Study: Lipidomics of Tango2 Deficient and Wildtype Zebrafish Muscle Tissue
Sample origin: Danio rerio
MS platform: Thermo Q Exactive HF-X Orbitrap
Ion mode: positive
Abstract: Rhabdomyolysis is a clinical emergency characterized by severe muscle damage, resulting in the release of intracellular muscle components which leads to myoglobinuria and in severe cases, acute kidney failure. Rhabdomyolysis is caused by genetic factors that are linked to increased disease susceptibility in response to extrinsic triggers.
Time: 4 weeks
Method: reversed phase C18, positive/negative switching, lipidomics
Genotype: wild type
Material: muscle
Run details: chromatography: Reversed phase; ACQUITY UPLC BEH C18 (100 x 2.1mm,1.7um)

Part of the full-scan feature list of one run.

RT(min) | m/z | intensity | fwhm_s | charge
1.09 | 672.4089 | 2.0e7 | 4 | 2
1.09 | 738.4484 | 1.4e7 | 4 | 2
1.09 | 384.7721 | 4.5e6 | 5 | -
1.09 | 804.4882 | 4.4e6 | 4 | 2
1.11 | 485.3586 | 2.5e7 | 5 | 1
1.11 | 694.4221 | 2.0e7 | 4 | 1
1.11 | 585.3755 | 1.7e7 | 5 | -
1.11 | 716.4353 | 1.7e7 | 4 | 2
1.11 | 650.3961 | 1.7e7 | 5 | 2
1.11 | 628.3829 | 1.4e7 | 5 | 2
1.11 | 760.4614 | 9.5e6 | 4 | 2
1.11 | 606.3698 | 9.2e6 | 5 | -
1.11 | 782.4746 | 7.0e6 | 4 | 2
1.11 | 1238.7331 | 6.7e6 | 4 | -
1.11 | 1150.6801 | 5.7e6 | 5 | -
1.11 | 1326.7856 | 5.1e6 | 4 | -
1.11 | 302.1962 | 4.6e6 | 5 | -
1.11 | 498.3400 | 4.5e6 | 4 | -
1.13 | 365.1057 | 6.0e7 | 6 | 1
1.13 | 204.1232 | 2.6e7 | 4 | -
1.13 | 261.0880 | 2.5e7 | 5 | -
1.13 | 527.1586 | 2.1e7 | 5 | 1
1.13 | 283.0700 | 1.5e7 | 5 | -
1.13 | 229.1548 | 1.2e7 | 4 | -
1.13 | 218.1388 | 8.4e6 | 5 | -
1.13 | 241.1547 | 5.4e6 | 4 | -
1.15 | 291.0702 | 4.6e7 | 5 | -
1.15 | 299.0440 | 1.2e7 | 5 | -
1.15 | 318.0811 | 1.2e7 | 5 | -
1.15 | 381.0797 | 9.1e6 | 6 | -
1.15 | 277.0621 | 7.2e6 | 6 | -
1.15 | 543.1327 | 4.5e6 | 5 | -
1.17 | 307.0442 | 6.6e7 | 5 | 1
1.17 | 257.1474 | 1.3e7 | 8 | -
1.17 | 329.0261 | 1.1e7 | 5 | -
1.17 | 334.0550 | 6.9e6 | 6 | -
1.17 | 236.0779 | 6.5e6 | 19 | -
1.17 | 761.4568 | 6.3e6 | 21 | 1
1.17 | 322.0551 | 4.4e6 | 5 | -
1.19 | 756.2232 | 9.8e6 | 6 | 1
1.19 | 740.2500 | 8.8e6 | 6 | 1
1.19 | 841.4234 | 5.0e6 | 13 | 1
1.21 | 577.2788 | 5.9e7 | 10 | 1
1.21 | 1163.5165 | 4.7e7 | 6 | 1
1.21 | 1147.5424 | 3.3e7 | 6 | 1
1.21 | 1131.5685 | 1.1e7 | 8 | 1
1.21 | 686.3658 | 7.4e6 | 9 | 1
1.21 | 623.3181 | 6.7e6 | 9 | 1
1.21 | 655.3426 | 6.1e6 | 15 | 1
1.21 | 1735.7838 | 5.4e6 | 6 | -
1.21 | 373.1261 | 4.5e6 | 15 | -
1.21 | 693.3021 | 4.2e6 | 6 | -
1.23 | 550.3411 | 8.7e7 | 8 | 1
1.23 | 1082.6488 | 5.6e7 | 5 | 1
1.23 | 1103.5781 | 5.0e7 | 5 | 1
1.23 | 584.4522 | 4.2e7 | 6 | 1
1.23 | 470.3841 | 3.8e7 | 8 | 1
1.23 | 1087.6044 | 3.6e7 | 5 | 1
1.23 | 571.2707 | 3.5e7 | 6 | 1
1.23 | 1125.5602 | 2.8e7 | 5 | 1
1.23 | 664.4096 | 2.7e7 | 6 | 1
1.23 | 1179.4901 | 2.1e7 | 5 | 1
1.23 | 1007.6472 | 2.1e7 | 5 | 1
1.23 | 985.6652 | 1.9e7 | 5 | 1
1.23 | 1141.5340 | 1.8e7 | 5 | 1
1.23 | 1023.6211 | 1.6e7 | 5 | 1
1.23 | 381.3152 | 1.5e7 | 8 | 1
1.23 | 555.2966 | 1.4e7 | 9 | 1
1.23 | 497.2930 | 1.4e7 | 6 | 1
1.23 | 1045.6033 | 1.2e7 | 5 | 1
1.23 | 1002.6918 | 1.2e7 | 4 | 1
1.23 | 457.3288 | 1.1e7 | 6 | 1
1.23 | 570.4368 | 1.1e7 | 6 | 1
1.23 | 671.3165 | 1.1e7 | 10 | 1
1.23 | 1109.5869 | 1.0e7 | 5 | 1
1.23 | 702.3387 | 1.0e7 | 9 | 1
1.23 | 618.4368 | 9.6e6 | 6 | 1
1.23 | 1065.6236 | 9.1e6 | 4 | -
1.23 | 578.3724 | 7.9e6 | 8 | 1
1.23 | 650.3943 | 7.4e6 | 6 | -
1.23 | 1029.6306 | 7.3e6 | 5 | 1
1.23 | 568.4212 | 7.0e6 | 6 | 1
1.23 | 1196.7176 | 7.0e6 | 5 | -
1.23 | 357.1311 | 6.6e6 | 16 | -
1.23 | 1717.8054 | 6.5e6 | 5 | 1
1.23 | 305.2475 | 6.4e6 | 8 | -
1.23 | 291.2317 | 6.4e6 | 6 | -
1.23 | 698.3938 | 6.3e6 | 6 | 1
1.23 | 493.2045 | 6.3e6 | 11 | -
1.23 | 572.4165 | 6.0e6 | 5 | -
1.23 | 633.3607 | 5.9e6 | 14 | 1
1.23 | 648.3785 | 5.7e6 | 6 | 1
1.23 | 361.1260 | 5.7e6 | 14 | -
1.23 | 1733.7790 | 5.6e6 | 5 | -
1.23 | 253.1952 | 5.5e6 | 8 | -
1.23 | 487.1948 | 5.1e6 | 16 | -
1.23 | 435.3471 | 5.1e6 | 8 | -
1.23 | 549.2312 | 5.0e6 | 13 | -
1.23 | 218.8449 | 4.8e6 | 9 | -
1.23 | 1061.5771 | 4.6e6 | 5 | -
1.23 | 658.3292 | 4.5e6 | 6 | 1
1.23 | 542.4050 | 4.5e6 | 6 | -
1.23 | 1256.6542 | 4.4e6 | 5 | -
1.23 | 435.1629 | 4.2e6 | 15 | -
1.25 | 419.1678 | 9.5e6 | 16 | 1
1.25 | 533.2364 | 6.6e6 | 16 | 1
1.25 | 471.1997 | 6.2e6 | 17 | 1
1.25 | 372.2433 | 5.9e6 | 5 | -
1.25 | 431.1679 | 5.8e6 | 17 | -
1.25 | 413.1572 | 5.4e6 | 16 | -
1.25 | 489.2104 | 4.9e6 | 16 | -
1.25 | 591.2775 | 4.9e6 | 14 | -
1.25 | 531.2209 | 4.9e6 | 16 | -
1.25 | 473.2152 | 4.9e6 | 17 | -
1.25 | 607.2725 | 4.6e6 | 9 | -
1.25 | 505.2047 | 4.6e6 | 9 | -
1.25 | 545.2365 | 4.5e6 | 16 | 1
1.25 | 551.2462 | 4.5e6 | 8 | -
1.27 | 345.1309 | 1.1e7 | 16 | 1
1.27 | 685.3320 | 7.8e6 | 12 | 1
1.27 | 477.2098 | 6.3e6 | 16 | -
1.27 | 415.1731 | 5.1e6 | 17 | -
1.27 | 417.1526 | 4.4e6 | 16 | -
1.30 | 397.1623 | 4.3e6 | 16 | -
1.36 | 401.1575 | 8.5e6 | 16 | -
1.41 | 459.1993 | 9.3e6 | 16 | 1
1.41 | 403.1729 | 7.0e6 | 14 | -
1.41 | 385.1626 | 6.4e6 | 14 | 1
1.41 | 515.2262 | 6.3e6 | 17 | -
1.41 | 457.1836 | 5.8e6 | 16 | 1
1.41 | 441.1886 | 5.3e6 | 16 | 1
1.41 | 517.2418 | 5.2e6 | 16 | 1
1.41 | 443.2043 | 4.9e6 | 18 | 1
1.43 | 409.1622 | 4.9e7 | 12 | 1
1.43 | 441.1311 | 2.4e7 | 11 | 1
1.43 | 383.1479 | 7.5e6 | 421 | -
1.43 | 502.2439 | 7.5e6 | 9 | 1
1.43 | 518.2751 | 6.7e6 | 8 | 1
1.43 | 499.2311 | 5.0e6 | 17 | 1
1.43 | 486.2820 | 4.4e6 | 21 | 1
1.43 | 283.1175 | 4.4e6 | 11 | -
1.45 | 404.2067 | 2.0e7 | 8 | 1
1.45 | 811.3091 | 7.2e6 | 7 | 1
1.45 | 414.2153 | 6.8e6 | 11 | -
1.45 | 267.1227 | 6.3e6 | 10 | -
1.45 | 401.3429 | 4.2e6 | 8 | 1
1.45 | 369.1687 | 4.2e6 | 11 | -
1.50 | 376.2596 | 1.3e7 | 10 | 1
1.50 | 383.3309 | 5.6e6 | 11 | 1
1.52 | 588.3665 | 6.9e6 | 13 | 1
1.61 | 395.1259 | 5.2e6 | 11 | 1
1.66 | 331.1307 | 1.8e7 | 13 | 1
1.69 | 387.1933 | 4.9e7 | 11 | 1
1.69 | 425.1495 | 2.2e7 | 11 | 1
1.69 | 409.1757 | 7.3e6 | 11 | 1
1.71 | 240.2323 | 1.1e7 | 14 | 1
1.71 | 559.1733 | 7.2e6 | 14 | 1
1.71 | 362.3266 | 6.8e6 | 28 | 1
1.71 | 272.2585 | 5.7e6 | 11 | 1
1.73 | 850.5432 | 1.1e7 | 11 | 1
1.78 | 543.1784 | 4.6e6 | 17 | -
1.80 | 554.2646 | 2.4e7 | 13 | 1
1.80 | 538.2907 | 1.8e7 | 13 | 1
1.80 | 304.2999 | 1.1e7 | 15 | 1
1.80 | 420.3107 | 5.8e6 | 11 | 1
1.80 | 539.2419 | 4.4e6 | 15 | 1
1.82 | 385.3176 | 6.0e6 | 14 | 1
1.82 | 504.3086 | 5.3e6 | 13 | 1
1.94 | 371.1982 | 4.3e6 | 13 | 1
1.97 | 492.3085 | 5.9e6 | 18 | 1
1.99 | 580.2802 | 4.8e7 | 12 | 1
1.99 | 537.2254 | 1.4e7 | 17 | 1
1.99 | 446.3265 | 1.2e7 | 12 | 1
1.99 | 548.3324 | 4.7e6 | 12 | -
2.01 | 564.3062 | 3.9e7 | 12 | 1
2.01 | 505.2333 | 6.4e6 | 11 | 1
2.01 | 524.3131 | 4.9e6 | 12 | 1
2.01 | 298.3468 | 4.7e6 | 18 | 1
2.01 | 1083.6418 | 4.4e6 | 11 | 1
2.01 | 521.2064 | 4.3e6 | 14 | 1
2.03 | 1059.6417 | 1.4e7 | 10 | 1
2.03 | 499.2689 | 4.9e6 | 20 | -
2.06 | 556.2802 | 8.2e7 | 14 | 1
2.06 | 540.3063 | 6.9e7 | 14 | 1
2.06 | 422.3264 | 3.8e7 | 12 | 1
2.06 | 481.2328 | 1.2e7 | 15 | 1
2.06 | 359.2579 | 8.4e6 | 15 | 1
2.06 | 524.3328 | 7.2e6 | 14 | 1
2.06 | 497.2067 | 6.5e6 | 15 | 1
2.08 | 1035.6416 | 1.7e7 | 9 | 1
2.08 | 500.3133 | 1.0e7 | 14 | 1
2.08 | 500.2771 | 9.0e6 | 15 | 1
2.15 | 341.3525 | 6.1e6 | 16 | -
2.15 | 1109.6560 | 4.8e6 | 8 | 1
2.15 | 555.2362 | 4.5e6 | 15 | -
2.17 | 1085.6572 | 2.4e7 | 8 | 1
2.17 | 372.3107 | 5.3e6 | 13 | -
2.17 | 616.4627 | 4.9e6 | 16 | 1
2.19 | 335.2578 | 7.8e6 | 15 | 1
2.19 | 572.4363 | 7.1e6 | 15 | 1
2.19 | 476.2770 | 6.9e6 | 16 | 1
2.19 | 609.2975 | 4.4e6 | 14 | -
2.21 | 468.3084 | 3.3e7 | 19 | 1
2.21 | 506.3242 | 1.2e7 | 19 | 1
2.21 | 570.2824 | 8.9e6 | 22 | 1
2.21 | 480.3081 | 6.7e6 | 19 | 1
2.24 | 472.3422 | 1.0e7 | 13 | 1
2.26 | 268.2634 | 9.5e6 | 14 | -
2.26 | 528.4102 | 8.3e6 | 15 | 1
2.28 | 1135.6731 | 8.2e7 | 12 | 1
2.28 | 531.2483 | 2.1e7 | 15 | 1
2.28 | 550.3279 | 1.9e7 | 15 | 1
2.28 | 574.3481 | 1.7e7 | 15 | 1
2.28 | 547.2221 | 1.4e7 | 14 | 1
2.28 | 398.3263 | 1.2e7 | 15 | -
2.28 | 1157.6551 | 1.0e7 | 12 | 1
2.28 | 484.3843 | 8.4e6 | 15 | 1
2.28 | 448.3422 | 8.3e6 | 20 | 1
2.28 | 556.3391 | 5.5e6 | 16 | 1
2.28 | 505.3130 | 5.2e6 | 14 | -
2.28 | 1141.6812 | 4.9e6 | 12 | 1
2.28 | 549.3396 | 4.5e6 | 16 | -
2.30 | 1111.6730 | 1.9e7 | 8 | 1
2.30 | 1061.6572 | 1.3e7 | 9 | 1
2.30 | 461.2876 | 5.3e6 | 15 | 1
2.30 | 583.2987 | 5.2e6 | 16 | -
2.30 | 218.8546 | 4.6e6 | 15 | -
2.35 | 532.2799 | 1.0e7 | 19 | 1
2.35 | 440.3579 | 6.5e6 | 15 | -
2.35 | 489.2269 | 5.4e6 | 16 | 1
2.37 | 332.3310 | 1.2e7 | 18 | 1
2.37 | 516.3067 | 9.8e6 | 23 | -
2.37 | 539.2411 | 4.2e6 | 15 | -
2.39 | 1087.6730 | 1.4e7 | 9 | 1
2.39 | 548.2746 | 6.3e6 | 13 | 1
2.41 | 526.2930 | 6.1e7 | 15 | 1
2.41 | 385.2736 | 4.5e7 | 15 | 1
2.41 | 355.3682 | 6.4e6 | 16 | 1
2.44 | 566.3220 | 1.6e7 | 18 | 1
2.44 | 582.2959 | 1.5e7 | 16 | -
2.44 | 1063.6729 | 9.5e6 | 9 | 1
2.46 | 386.3264 | 6.0e6 | 16 | 1
2.46 | 425.2144 | 5.6e6 | 13 | 1
2.48 | 441.1885 | 5.6e6 | 15 | 1
2.48 | 499.2219 | 4.5e6 | 15 | 1
2.48 | 1013.6571 | 4.3e6 | 12 | 1
2.50 | 558.2958 | 5.9e7 | 15 | 1
2.50 | 424.3421 | 3.2e7 | 14 | 1
2.50 | 483.3278 | 1.3e7 | 27 | 1
2.50 | 502.2931 | 9.9e6 | 15 | 1
2.50 | 361.2736 | 7.5e6 | 15 | 1
2.50 | 608.3124 | 6.9e6 | 12 | 1
2.50 | 651.2850 | 5.0e6 | 16 | -
2.53 | 542.3221 | 7.9e7 | 15 | 1
2.53 | 1039.6730 | 2.2e7 | 14 | 1
2.53 | 526.3480 | 1.3e7 | 15 | 1
2.53 | 502.3286 | 1.1e7 | 19 | -
2.53 | 1089.6851 | 5.6e6 | 15 | 1
2.55 | 483.2485 | 1.0e7 | 18 | 1
2.64 | 482.3243 | 4.5e7 | 27 | -
2.64 | 326.3781 | 8.3e6 | 19 | 1
2.64 | 474.3544 | 4.8e6 | 16 | 1
2.67 | 337.2736 | 7.3e6 | 16 | 1
2.71 | 478.2931 | 5.9e6 | 21 | 1
2.73 | 450.3580 | 6.7e6 | 15 | 1
2.76 | 454.3294 | 8.2e6 | 15 | 1
2.76 | 281.2952 | 5.3e6 | 17 | 1
2.78 | 584.3117 | 4.4e6 | 17 | 1
2.80 | 508.3403 | 6.4e7 | 25 | 1
2.80 | 539.2411 | 2.4e7 | 15 | 1
2.80 | 523.2671 | 1.4e7 | 14 | 1
2.80 | 480.3452 | 1.2e7 | 14 | 1
2.80 | 564.3945 | 5.2e6 | 21 | 1
2.83 | 282.2793 | 1.4e7 | 15 | 1
2.83 | 592.3378 | 1.0e7 | 15 | 1
2.85 | 596.3716 | 2.1e7 | 21 | 1
2.85 | 653.3006 | 1.2e7 | 17 | 1
2.85 | 279.2796 | 1.1e7 | 15 | 1
2.89 | 284.3313 | 1.4e7 | 15 | 1
2.89 | 377.2689 | 1.1e7 | 14 | 1
2.92 | 383.2771 | 6.2e6 | 12 | 1
2.99 | 528.3090 | 8.3e6 | 15 | 1
2.99 | 387.2895 | 5.9e6 | 17 | 1
3.01 | 251.0469 | 6.5e6 | 15 | 1
3.01 | 543.3442 | 4.9e6 | 15 | -
3.03 | 525.2468 | 9.0e6 | 14 | -
3.05 | 359.2769 | 5.8e6 | 12 | 1
3.08 | 502.3163 | 2.6e7 | 15 | 1
3.08 | 475.2976 | 8.7e6 | 16 | -
3.08 | 353.2687 | 8.6e6 | 14 | 1
3.08 | 261.2214 | 4.5e6 | 14 | 1
3.08 | 363.1720 | 4.4e6 | 16 | 1
3.08 | 491.2983 | 4.3e6 | 12 | 1
3.10 | 507.2721 | 7.6e7 | 14 | 1
3.10 | 400.3423 | 3.6e7 | 15 | 1
3.10 | 991.6732 | 3.0e7 | 14 | 1
3.10 | 337.2009 | 4.8e6 | 14 | -
3.17 | 572.3717 | 2.4e7 | 16 | 1
3.17 | 296.2948 | 4.9e6 | 22 | -
3.21 | 544.3377 | 8.9e7 | 12 | 1
3.21 | 426.3578 | 5.1e7 | 16 | 1
3.21 | 560.3116 | 3.9e7 | 11 | 1
3.21 | 528.3642 | 2.0e7 | 13 | 1
3.21 | 485.2642 | 1.2e7 | 15 | 1
3.21 | 752.4858 | 9.9e6 | 19 | 1
3.21 | 336.3260 | 6.9e6 | 16 | 1
3.21 | 468.3456 | 4.5e6 | 20 | 1
3.23 | 518.3223 | 5.3e7 | 28 | 1
3.23 | 1043.7044 | 4.6e7 | 13 | 1
3.23 | 534.2961 | 2.6e7 | 26 | 1
3.23 | 480.3451 | 2.4e7 | 13 | 1
3.23 | 459.2484 | 1.5e7 | 21 | 1
3.23 | 504.3449 | 1.4e7 | 17 | 1
3.23 | 502.3475 | 1.2e7 | 29 | 1
3.23 | 376.3187 | 4.4e6 | 15 | -
3.23 | 1039.6708 | 4.2e6 | 13 | 1
3.26 | 1017.6887 | 6.4e7 | 17 | 1
3.26 | 499.3481 | 7.3e6 | 24 | -
3.28 | 1164.6634 | 5.7e6 | 9 | 1
3.30 | 675.2609 | 8.0e7 | 19 | 1
3.30 | 478.3294 | 2.1e7 | 16 | 1
3.30 | 576.3661 | 1.3e7 | 15 | -
3.30 | 1180.6364 | 8.0e6 | 9 | 1
3.30 | 1062.5683 | 6.3e6 | 15 | -
3.30 | 1158.6543 | 5.5e6 | 9 | 1
3.30 | 768.4015 | 5.1e6 | 17 | -
3.30 | 752.3684 | 4.5e6 | 19 | 1
3.32 | 374.3028 | 1.5e7 | 16 | 1
3.32 | 1312.5634 | 1.4e7 | 16 | -
3.32 | 972.6256 | 9.4e6 | 9 | 1
3.32 | 218.8631 | 9.0e6 | 23 | -
3.32 | 862.5239 | 9.0e6 | 20 | 1
3.32 | 1154.6217 | 5.7e6 | 15 | 1
3.32 | 469.1185 | 5.6e6 | 15 | -
3.35 | 678.3337 | 6.4e6 | 19 | -
3.37 | 525.1804 | 5.7e7 | 16 | 1
3.37 | 352.3209 | 2.6e7 | 17 | 1
3.37 | 1291.1333 | 2.3e7 | 13 | 1
3.37 | 1926.9307 | 1.7e7 | 15 | -
3.37 | 425.2658 | 1.5e7 | 19 | 1
3.37 | 1061.5646 | 1.2e7 | 16 | -
3.37 | 1045.5915 | 1.0e7 | 16 | 1
3.37 | 699.3667 | 7.0e6 | 19 | -
3.37 | 385.2738 | 6.9e6 | 13 | 1
3.37 | 443.2749 | 6.7e6 | 15 | -
3.37 | 512.3711 | 5.7e6 | 15 | 1
3.37 | 420.3101 | 5.2e6 | 15 | 1
3.37 | 360.3625 | 4.5e6 | 17 | -
3.39 | 403.2842 | 6.3e7 | 13 | 1
3.39 | 393.0860 | 4.2e7 | 16 | 1
3.39 | 337.0235 | 2.3e7 | 16 | 1
3.39 | 1024.7342 | 1.8e7 | 8 | 1
3.39 | 335.2943 | 1.7e7 | 17 | 1
3.39 | 311.2368 | 1.4e7 | 15 | 1
3.39 | 409.2926 | 8.9e6 | 15 | -
3.39 | 329.2475 | 7.1e6 | 13 | -
3.39 | 218.8593 | 6.9e6 | 12 | -
3.39 | 293.2262 | 6.3e6 | 13 | -
3.39 | 1929.9367 | 5.8e6 | 12 | 1
3.39 | 1927.4341 | 5.3e6 | 12 | 2
3.39 | 1132.6403 | 4.8e6 | 12 | 1
3.41 | 972.4807 | 2.2e7 | 15 | 2
3.41 | 695.3591 | 7.4e6 | 20 | -
3.41 | 738.4249 | 6.9e6 | 19 | 1
3.41 | 1611.7630 | 4.6e6 | 7 | 1
3.41 | 724.4084 | 4.6e6 | 19 | 1
3.41 | 736.4085 | 4.4e6 | 20 | -
3.43 | 697.3620 | 7.2e7 | 17 | 1
3.43 | 1311.5607 | 2.2e7 | 16 | -
3.43 | 1608.7802 | 1.1e7 | 13 | 2
3.43 | 682.3630 | 9.3e6 | 19 | -
3.43 | 696.3818 | 7.0e6 | 20 | -
3.43 | 1293.1100 | 6.5e6 | 12 | 1
3.43 | 977.4384 | 5.6e6 | 11 | 2
3.43 | 1296.0876 | 5.3e6 | 13 | -
3.43 | 358.3293 | 5.3e6 | 17 | -
3.43 | 307.2995 | 4.4e6 | 19 | -
3.45 | 1279.6129 | 3.4e7 | 13 | 1
3.45 | 1931.8858 | 1.1e7 | 16 | 1
3.45 | 710.3570 | 1.1e7 | 20 | 1
3.45 | 1313.5670 | 7.8e6 | 16 | 1
3.45 | 1915.9101 | 7.7e6 | 8 | 1
3.45 | 584.2494 | 6.9e6 | 16 | -
3.45 | 449.1487 | 5.4e6 | 16 | -
3.45 | 974.9580 | 4.2e6 | 16 | 2
3.48 | 700.3141 | 2.1e7 | 20 | 1
3.50 | 339.2892 | 1.8e7 | 15 | 1
3.50 | 684.3381 | 7.6e6 | 20 | -
3.50 | 492.3072 | 5.9e6 | 15 | -
3.50 | 535.4072 | 5.8e6 | 12 | 1
3.52 | 528.3931 | 3.9e7 | 15 | -
3.52 | 548.3713 | 3.0e7 | 27 | 1
3.52 | 551.3816 | 1.9e7 | 15 | 1
3.52 | 454.2928 | 1.3e7 | 12 | 1
3.52 | 1050.7486 | 1.3e7 | 13 | 1
3.52 | 414.3575 | 1.0e7 | 20 | 1
3.52 | 511.3887 | 8.1e6 | 15 | 1
3.52 | 567.3540 | 5.4e6 | 15 | 1
3.52 | 1057.7915 | 5.3e6 | 8 | 1
3.54 | 313.2736 | 5.1e6 | 27 | 1
